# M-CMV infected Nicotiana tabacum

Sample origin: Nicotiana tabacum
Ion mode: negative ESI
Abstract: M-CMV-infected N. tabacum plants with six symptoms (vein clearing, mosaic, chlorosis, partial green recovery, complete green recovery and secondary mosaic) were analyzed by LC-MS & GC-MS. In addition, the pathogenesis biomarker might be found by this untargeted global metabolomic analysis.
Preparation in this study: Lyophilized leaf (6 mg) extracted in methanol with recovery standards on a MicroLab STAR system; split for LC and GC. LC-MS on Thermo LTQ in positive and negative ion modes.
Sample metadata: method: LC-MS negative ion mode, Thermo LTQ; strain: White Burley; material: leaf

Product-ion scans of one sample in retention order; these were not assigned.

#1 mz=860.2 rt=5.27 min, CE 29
Peak,m/z,rel. int.
1,784.7,1.000
2,725.7,0.585
3,699.6,0.297
4,698.6,0.249
5,725.0,0.104
6,769.6,0.087
7,726.6,0.053
8,712.4,0.044

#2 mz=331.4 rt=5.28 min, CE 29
Peak,m/z,rel. int.
1,313.3,1.000
2,331.2,0.236
3,314.3,0.229

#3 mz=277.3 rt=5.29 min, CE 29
Peak,m/z,rel. int.
1,233.2,1.000
2,234.2,0.145

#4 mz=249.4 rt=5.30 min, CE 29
Peak,m/z,rel. int.
1,205.0,1.000
2,206.1,0.174
3,231.3,0.167
4,247.2,0.147
5,151.0,0.047

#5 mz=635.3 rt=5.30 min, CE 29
Peak,m/z,rel. int.
1,551.1,1.000
2,593.2,0.075

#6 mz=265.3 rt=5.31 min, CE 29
Peak,m/z,rel. int.
1,96.7,1.000
2,221.2,0.087

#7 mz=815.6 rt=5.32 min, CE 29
Peak,m/z,rel. int.
1,537.4,1.000
2,559.4,0.776
3,538.5,0.218
4,560.4,0.193

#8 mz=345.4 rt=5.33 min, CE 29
Peak,m/z,rel. int.
1,313.3,1.000
2,331.3,0.278
3,314.4,0.215
4,332.4,0.068

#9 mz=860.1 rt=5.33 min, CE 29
Peak,m/z,rel. int.
1,784.7,1.000
2,698.6,0.746
3,725.7,0.740
4,699.7,0.460
5,784.0,0.196
6,769.4,0.176
7,645.9,0.136
8,646.9,0.124
9,644.6,0.114
10,727.7,0.100
11,796.9,0.098
12,726.6,0.085
13,798.7,0.081
14,712.6,0.079
15,581.6,0.066
16,559.0,0.058
17,811.5,0.041
18,712.0,0.041

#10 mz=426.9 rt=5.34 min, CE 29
Peak,m/z,rel. int.
1,213.0,1.000

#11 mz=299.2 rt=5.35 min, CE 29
Peak,m/z,rel. int.
1,253.1,1.000
2,281.2,0.705
3,280.3,0.699
4,254.2,0.388
5,156.9,0.382
6,172.1,0.296
7,299.3,0.264
8,171.0,0.257
9,255.1,0.240
10,282.3,0.208
11,297.3,0.183
12,114.9,0.172
13,283.0,0.155
14,256.1,0.095
15,155.0,0.091
16,225.3,0.088
17,279.5,0.081
18,183.0,0.079

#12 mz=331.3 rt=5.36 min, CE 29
Peak,m/z,rel. int.
1,313.3,1.000
2,331.3,0.262
3,314.3,0.221
